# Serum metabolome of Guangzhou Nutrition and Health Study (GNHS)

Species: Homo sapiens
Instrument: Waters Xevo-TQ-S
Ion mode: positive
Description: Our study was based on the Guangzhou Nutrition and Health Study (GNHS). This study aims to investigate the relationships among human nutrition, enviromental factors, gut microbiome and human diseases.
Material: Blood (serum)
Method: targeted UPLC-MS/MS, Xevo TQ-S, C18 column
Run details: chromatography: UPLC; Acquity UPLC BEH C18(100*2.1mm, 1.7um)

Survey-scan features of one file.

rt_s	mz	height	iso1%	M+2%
93	278.000	3.9e3	-	-
97	121.900	9.8e6	-	-
110	267.000	1.8e7	-	-
120	271.970	9.5e4	-	-
122	273.000	1.7e3	-	-
130	121.900	2.6e4	-	-
135	121.900	1.9e4	-	-
139	267.000	2.6e4	-	-
142	121.900	3.2e4	-	-
